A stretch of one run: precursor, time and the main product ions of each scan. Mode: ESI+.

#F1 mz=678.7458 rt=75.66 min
357.1231, 100
661.0364, 41
661.7714, 39

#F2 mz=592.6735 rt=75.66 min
591.6626, 41
592.3405, 1
592.3853, 1
592.4263, 1
592.4709, 1
592.5144, 1
592.6733, 100
592.8638, 1
592.9082, 1
592.9474, 1

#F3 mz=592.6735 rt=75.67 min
574.7914, 100

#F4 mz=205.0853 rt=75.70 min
81.1021, 4
104.1253, 7
117.0320, 16
149.1849, 100
149.8599, 4
163.0571, 57
168.0338, 4

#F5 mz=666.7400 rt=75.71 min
648.0297, 100
649.0014, 14

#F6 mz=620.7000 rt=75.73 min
602.7935, 100

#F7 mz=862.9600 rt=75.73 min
282.3151, 3
283.3181, 2
296.3306, 7
297.3341, 5
300.3255, 32
301.3289, 21
302.3319, 2
328.3570, 2
329.3602, 2
338.3772, 2
352.3929, 4
353.3966, 3
356.3880, 16
357.3912, 14
358.3937, 2
843.9435, 7
844.9468, 4
862.9587, 100

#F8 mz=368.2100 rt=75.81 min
85.9356, 100
125.1427, 27
133.1156, 15
137.8994, 27
151.1387, 16
200.1870, 19
214.2574, 14
221.1907, 26
237.2518, 16
265.9805, 41
284.2725, 23
293.3202, 26
309.2307, 76
322.6859, 31
324.3332, 70
326.3021, 80
352.3836, 29
359.4437, 31

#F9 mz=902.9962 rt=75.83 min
590.9980, 13
603.8152, 20
647.0112, 8
667.1240, 18
884.2456, 11
885.2867, 76
886.3032, 100

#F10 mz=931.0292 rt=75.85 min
618.9358, 23
619.9285, 10
646.9631, 6
648.0405, 7
913.2976, 100
914.3472, 93

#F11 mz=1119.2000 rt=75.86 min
214.1817, 3
238.1472, 3
265.8730, 3
271.1383, 2
276.8339, 2
277.8998, 3
323.1411, 3
374.7691, 3
405.3175, 3
518.1314, 3
548.3619, 2
591.3264, 2
614.5291, 5
615.5331, 6
757.0290, 2
804.6339, 3
1079.6550, 3
1119.1956, 100

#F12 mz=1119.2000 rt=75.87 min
596.9198, 8
607.9785, 10
613.9016, 8
614.7733, 40
615.7100, 31
811.0520, 9
837.0178, 7
968.8414, 14
1006.2239, 8
1007.2357, 10
1059.4681, 10
1060.4269, 9
1061.5588, 13
1062.5594, 7
1063.3900, 55
1073.4348, 17
1101.4238, 100
1102.5393, 16

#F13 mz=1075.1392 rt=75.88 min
101.9707, 2
116.8525, 2
185.9298, 2
212.0574, 2
432.8185, 2
477.0945, 2
564.2894, 2
646.9140, 2
708.9094, 3
832.9208, 2
865.9963, 2
1017.0942, 3
1018.0810, 7
1057.1272, 3
1058.1185, 6
1075.1290, 100

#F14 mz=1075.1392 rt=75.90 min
495.1065, 6
607.7754, 7
664.0022, 10
915.5172, 5
998.1854, 22
1015.1102, 11
1017.4268, 36
1018.3917, 44
1019.7659, 9
1028.2142, 41
1039.3632, 13
1040.3928, 7
1043.4757, 12
1056.5547, 18
1057.4983, 100
1058.4209, 61
1059.6169, 7
1060.5404, 12

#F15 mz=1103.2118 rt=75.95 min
560.8078, 9
604.8691, 12
606.9315, 9
608.9642, 10
649.0312, 8
766.2682, 9
809.9563, 10
948.3575, 8
992.4733, 8
1023.4387, 8
1047.3230, 25
1054.9685, 10
1067.4606, 12
1075.6775, 8
1085.4135, 100
1086.4581, 22
1088.5532, 29
1094.7804, 10

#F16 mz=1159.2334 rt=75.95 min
96.0306, 7
100.0236, 7
109.0042, 8
157.1608, 6
163.0939, 7
171.8411, 6
174.8672, 7
180.8625, 6
202.2526, 6
210.8562, 8
419.0808, 7
465.6710, 7
631.6498, 9
1013.2520, 7
1102.9719, 7
1159.2179, 100

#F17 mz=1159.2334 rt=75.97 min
552.1897, 14
606.9302, 10
860.2872, 9
902.3398, 10
993.4451, 7
1035.6152, 8
1073.7335, 8
1100.3175, 10
1101.5907, 9
1102.4883, 16
1103.4802, 34
1106.4974, 15
1111.2579, 11
1118.6810, 8
1123.7260, 12
1124.5616, 14
1127.5890, 10
1141.5266, 100

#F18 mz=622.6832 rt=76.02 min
604.8934, 100
605.7865, 8

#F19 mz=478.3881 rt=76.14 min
359.8044, 16
361.2140, 16
379.4518, 16
391.3990, 10
393.6893, 11
399.9735, 12
404.4322, 8
416.3306, 9
417.7632, 27
418.7980, 88
419.8372, 53
422.8119, 12
435.3813, 11
442.7859, 15
459.9085, 60
461.4689, 100
462.3693, 13
469.3853, 8

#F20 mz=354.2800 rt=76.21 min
103.1230, 100
118.1576, 33
175.1345, 58
175.7861, 6
337.3514, 33

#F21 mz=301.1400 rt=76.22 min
140.1426, 1
240.2311, 2
244.1807, 2
245.0786, 1
255.2089, 1
277.8250, 2
282.3150, 2
283.2034, 1
301.1406, 100

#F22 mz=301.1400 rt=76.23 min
169.1424, 30
170.2177, 41
177.9935, 14
189.1841, 35
200.1584, 23
217.7462, 47
223.2805, 16
227.2737, 28
229.1907, 14
235.0824, 14
239.1960, 14
242.2962, 67
248.9196, 16
263.9937, 14
274.0290, 22
279.9355, 39
284.3232, 100
285.2888, 32

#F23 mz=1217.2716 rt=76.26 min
93.0980, 9
173.0122, 10
193.1605, 10
327.0595, 10
399.4293, 10
545.5178, 11
547.7695, 10
608.6619, 24
609.6749, 53
610.6786, 23
619.8903, 13
664.7523, 12
803.7910, 10
946.3727, 11
946.6902, 11
1192.2819, 12
1217.2865, 100

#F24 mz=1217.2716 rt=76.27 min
552.9431, 34
553.7815, 23
580.7859, 10
581.9479, 13
608.8102, 47
609.8717, 100
610.9169, 44
636.9004, 19
637.8544, 13
665.9216, 35
667.0359, 26
1106.3418, 11
1161.7152, 15
1162.4406, 83
1186.5791, 12
1188.5059, 10
1199.6918, 11
1200.6541, 69

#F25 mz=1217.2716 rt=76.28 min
98.9031, 4
519.0114, 5
552.6042, 16
553.6143, 16
580.6306, 8
581.6421, 7
608.6673, 65
609.6714, 66
636.6836, 8
664.7325, 15
665.7318, 22
750.3636, 4
776.1263, 4
799.7096, 5
994.9592, 4
1161.0879, 5
1199.2323, 6
1217.2720, 100

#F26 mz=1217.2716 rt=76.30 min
552.7932, 24
553.8699, 20
580.9385, 13
581.9413, 9
608.8635, 100
609.9657, 97
610.8116, 6
637.0152, 11
637.9297, 14
665.0452, 29
665.9504, 39
1105.5182, 8
1159.5990, 5
1160.4420, 8
1161.4412, 57
1162.2830, 5
1199.5988, 32
1200.4741, 4

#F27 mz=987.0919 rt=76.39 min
899.3508, 4
927.1519, 11
928.2284, 4
929.2947, 4
930.2544, 7
944.4181, 5
957.4263, 8
968.4172, 17
969.5099, 100
970.4241, 96

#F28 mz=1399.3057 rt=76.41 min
464.7866, 7
820.5948, 8
824.8636, 8
848.6154, 8
1147.4148, 9
1189.8204, 7
1191.5065, 11
1230.6107, 15
1240.6376, 7
1242.8370, 7
1288.6844, 10
1302.6952, 9
1340.7117, 15
1356.7504, 10
1371.1195, 8
1381.7975, 18
1382.8438, 72
1383.8057, 100

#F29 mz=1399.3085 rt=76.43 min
489.8365, 14
708.0294, 10
792.4688, 14
822.0421, 14
1022.3160, 12
1076.3000, 13
1147.3247, 13
1226.6067, 12
1272.6525, 11
1279.0055, 14
1325.6812, 10
1338.8777, 13
1342.6750, 14
1343.5704, 19
1355.7150, 12
1380.8676, 26
1381.9733, 56
1382.7085, 100

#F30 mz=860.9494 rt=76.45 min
843.1864, 100
844.1661, 38

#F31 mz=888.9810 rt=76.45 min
268.2992, 1
272.2944, 3
282.3149, 1
296.3300, 2
300.3251, 8
310.3456, 1
324.3612, 2
328.3564, 9
338.3770, 2
352.3927, 4
356.3876, 15
870.9713, 4
888.9808, 100

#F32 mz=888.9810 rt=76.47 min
352.6579, 5
871.3010, 100
872.2844, 28

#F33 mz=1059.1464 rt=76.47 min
124.9985, 4
184.0727, 100
378.9914, 4
383.3546, 4
953.3026, 4
1041.1167, 9

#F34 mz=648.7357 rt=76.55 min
340.3936, 1
648.7357, 100

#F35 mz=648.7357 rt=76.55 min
648.1194, 25
649.0475, 100

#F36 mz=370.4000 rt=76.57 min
161.1265, 8
175.8853, 5
195.2523, 26
229.2213, 5
259.2571, 6
269.3093, 7
272.2962, 5
285.3449, 7
292.7145, 9
295.1893, 5
310.3090, 41
311.1673, 14
312.3402, 19
327.7780, 12
329.0134, 64
329.9697, 9
353.4192, 100
354.2965, 8

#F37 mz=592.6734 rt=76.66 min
574.7013, 100

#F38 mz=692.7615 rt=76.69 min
577.7434, 5
632.0128, 9
634.6859, 6
663.0342, 8
674.9814, 100
675.9395, 91

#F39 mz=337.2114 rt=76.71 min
151.1563, 4
179.1565, 4
197.1483, 6
205.2443, 5
225.2143, 7
235.0877, 7
253.1790, 5
277.2955, 17
278.2904, 6
309.3270, 5
319.3642, 100

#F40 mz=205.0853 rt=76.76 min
105.1008, 9
135.1785, 5
149.0901, 100
149.9470, 11
163.0249, 63

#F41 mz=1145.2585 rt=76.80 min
608.1200, 15
707.9522, 11
892.9639, 30
894.0271, 29
906.0590, 17
1015.3867, 11
1073.4874, 12
1085.5146, 20
1089.3591, 26
1099.1396, 15
1102.2089, 25
1107.6671, 12
1112.9790, 15
1114.8663, 20
1127.5837, 100
1128.4918, 18
1130.7126, 21
1136.6033, 30

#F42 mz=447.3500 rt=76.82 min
141.1589, 59
149.1653, 6
289.2080, 100
307.3533, 23
343.4146, 5
389.4407, 7
429.4684, 27
430.4159, 8
431.3090, 84

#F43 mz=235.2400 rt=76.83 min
132.1646, 22
178.2176, 100
179.2195, 5
193.1147, 51
217.2527, 43
218.1766, 29

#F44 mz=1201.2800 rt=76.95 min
596.6726, 15
683.9952, 10
805.3793, 18
829.7886, 11
985.9827, 22
1044.3550, 12
1045.4689, 14
1049.5824, 12
1116.2378, 19
1121.6813, 12
1141.4397, 17
1145.4984, 36
1153.8031, 20
1157.4467, 36
1169.3192, 17
1182.7842, 12
1183.8475, 100
1186.3003, 11

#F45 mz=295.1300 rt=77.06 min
178.1891, 7
195.2285, 8
220.2578, 10
235.2818, 15
236.2396, 5
237.2735, 12
238.3026, 100
239.0722, 10
249.3103, 4
277.3471, 71
278.3329, 38

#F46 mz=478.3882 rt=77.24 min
361.2994, 15
365.1848, 18
390.2606, 12
391.4609, 13
393.4775, 21
394.4103, 15
415.2924, 11
418.4330, 43
419.3729, 30
421.4686, 15
433.3339, 36
435.4999, 15
436.3708, 16
442.7926, 21
443.5330, 31
459.6606, 38
461.4464, 100
469.8273, 21

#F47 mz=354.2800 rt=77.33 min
175.2095, 100
267.1776, 8

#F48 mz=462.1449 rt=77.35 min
402.3974, 6
443.4934, 10
445.2906, 100

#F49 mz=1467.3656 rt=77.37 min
833.3363, 40
861.3049, 70
866.1620, 22
891.2499, 22
892.1688, 30
906.1686, 41
907.0204, 34
908.2253, 38
917.3298, 32
965.9894, 20
1145.4961, 25
1334.3246, 25
1337.4446, 24
1394.3121, 32
1406.5713, 24
1408.8881, 28
1449.8405, 38
1451.0743, 100

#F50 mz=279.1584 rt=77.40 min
149.0539, 16
205.0735, 100

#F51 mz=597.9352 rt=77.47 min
430.4842, 5
466.3303, 6
496.3164, 6
512.2708, 9
513.2917, 18
516.3024, 8
537.9374, 35
538.6686, 10
539.6266, 25
540.4924, 6
556.0735, 8
562.0187, 11
562.8828, 6
570.6390, 6
579.7056, 65
580.6513, 100
581.5851, 58
588.8278, 10

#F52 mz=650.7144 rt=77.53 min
590.6688, 4
632.9303, 100
633.9443, 14

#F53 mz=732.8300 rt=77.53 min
184.0731, 51
732.8311, 100

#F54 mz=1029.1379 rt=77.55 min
90.1247, 4
162.1290, 4
184.0723, 12
218.9362, 4
219.9530, 3
290.2578, 4
313.0008, 4
320.8429, 4
320.9217, 4
476.3486, 4
527.4263, 4
534.7501, 4
540.5551, 4
592.5505, 4
609.3680, 4
980.8569, 4
1011.1048, 7
1029.1268, 100

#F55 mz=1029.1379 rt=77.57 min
680.6277, 10
763.1080, 6
788.7793, 5
866.9625, 9
898.3528, 6
944.0905, 5
967.9471, 11
969.1449, 17
970.1055, 14
971.1237, 5
973.6968, 8
984.5581, 6
986.3414, 5
992.5732, 6
999.2103, 13
1011.3301, 100
1012.3032, 36
1013.3110, 5

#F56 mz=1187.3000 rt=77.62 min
524.1614, 24
552.9950, 26
579.6790, 18
580.8757, 20
584.7582, 19
607.8508, 58
609.1299, 32
612.6987, 36
634.8898, 31
839.0055, 20
1001.4302, 22
1102.3124, 31
1105.4453, 18
1127.3931, 33
1128.1007, 36
1150.9692, 27
1169.6421, 100
1178.2312, 22

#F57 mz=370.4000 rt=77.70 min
149.8414, 8
227.2807, 17
237.2143, 7
270.1465, 8
282.1866, 12
285.1840, 16
286.0271, 9
295.2295, 8
307.3283, 7
311.2992, 28
312.3151, 31
313.2506, 12
326.2152, 7
327.1155, 9
328.3143, 39
329.1670, 45
334.3974, 11
353.4216, 100

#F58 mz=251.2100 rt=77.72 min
132.1430, 4
134.1764, 7
153.1776, 11
154.2016, 100
179.1929, 19
180.1528, 10
191.1948, 12
194.2444, 23
209.2430, 6
215.2568, 4
233.2668, 32
234.2258, 20

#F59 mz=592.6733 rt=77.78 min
574.7419, 100
575.6555, 91

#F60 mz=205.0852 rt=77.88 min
121.1260, 17
123.0885, 11
134.9960, 16
145.1316, 5
146.9697, 9
147.8160, 4
163.0334, 100
164.0060, 16
176.0587, 19
184.8688, 5
187.2429, 80
188.1855, 31

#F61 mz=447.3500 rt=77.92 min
99.1369, 14
141.1415, 47
149.1010, 4
289.3055, 48
307.3149, 23
343.1937, 6
387.2758, 8
389.3492, 8
430.4583, 9
431.2591, 100

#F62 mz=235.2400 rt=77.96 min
112.0280, 5
123.0698, 6
132.1592, 33
135.1618, 6
151.1941, 6
152.1534, 6
175.1858, 24
176.1856, 6
177.1370, 6
178.2150, 100
179.2029, 4
189.1316, 6
193.1661, 54
218.2037, 16

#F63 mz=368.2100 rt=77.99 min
140.0959, 9
177.1890, 12
199.2185, 10
224.1199, 11
225.2527, 10
283.1631, 28
293.3654, 13
308.3161, 70
309.2817, 41
310.2817, 52
320.8723, 16
323.3755, 12
325.2543, 12
326.2849, 23
332.3880, 25
333.4128, 18
340.3098, 48
351.3857, 100

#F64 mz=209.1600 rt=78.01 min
149.0875, 55
152.1809, 21
163.2033, 6
167.0667, 38
191.1638, 100
192.2383, 9

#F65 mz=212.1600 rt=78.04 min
86.0697, 4
108.1428, 4
113.1531, 27
124.1382, 8
126.1133, 41
140.1672, 55
141.1281, 8
154.2027, 100
155.1974, 78
170.2153, 10

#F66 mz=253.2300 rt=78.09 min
138.1700, 39
139.1519, 14
140.1526, 18
153.2014, 26
154.1932, 24
155.1733, 4
181.2274, 100
182.0063, 5
193.1718, 5
196.2479, 69
211.0341, 16
235.2896, 94

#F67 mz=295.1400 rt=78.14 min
178.2246, 8
179.2279, 4
225.2228, 4
237.1206, 13
238.2611, 100
239.1419, 9
253.2091, 5
267.2725, 4
277.3313, 74
278.3171, 40
279.0106, 4

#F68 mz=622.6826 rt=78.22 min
562.4620, 8
564.4898, 4
604.8455, 100
605.7117, 12

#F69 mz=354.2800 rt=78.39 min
103.1171, 100
118.1603, 29
175.1926, 63
337.3433, 35

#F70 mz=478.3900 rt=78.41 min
102.1276, 9
304.9034, 17
322.9139, 27
360.8380, 30
418.8546, 17
419.8516, 100

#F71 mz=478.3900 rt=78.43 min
371.3951, 8
393.3458, 15
394.2660, 8
406.4884, 8
416.3987, 7
418.3754, 24
419.2677, 16
420.3055, 31
421.3418, 16
432.4033, 10
435.5233, 7
436.4214, 8
442.4541, 16
443.5233, 16
459.5582, 17
460.5050, 100
461.4487, 62
462.1353, 15

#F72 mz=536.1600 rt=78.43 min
149.0446, 31
167.0552, 13
221.0839, 8
223.0633, 9
281.0508, 48
299.0613, 87
302.9084, 8
320.9187, 15
344.9759, 10
358.8436, 8
359.0279, 13
415.0359, 46
417.8563, 40
434.8588, 9
451.8621, 14
476.7580, 16
476.8695, 100
503.1062, 10

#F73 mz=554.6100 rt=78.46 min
296.3306, 25
297.3341, 33
298.3376, 4
300.3255, 3
301.3292, 4
535.5994, 17
536.6026, 5
554.6137, 100

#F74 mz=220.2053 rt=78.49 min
73.1037, 4
110.0853, 6
136.0164, 5
160.1151, 100
161.1799, 16
164.8891, 20
174.1991, 17
179.0864, 15
184.1961, 20
185.2002, 15
192.2201, 36
193.0402, 8
202.2253, 94

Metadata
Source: Homo sapiens
Instrument: LTQ Orbitrap Velos
Study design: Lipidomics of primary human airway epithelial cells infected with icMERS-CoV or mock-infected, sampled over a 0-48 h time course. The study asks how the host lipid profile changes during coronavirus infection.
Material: primary human airway epithelial cells
Treatment: icMERS-CoV infection
Method: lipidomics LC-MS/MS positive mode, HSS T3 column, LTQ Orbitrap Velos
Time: 24 h
Data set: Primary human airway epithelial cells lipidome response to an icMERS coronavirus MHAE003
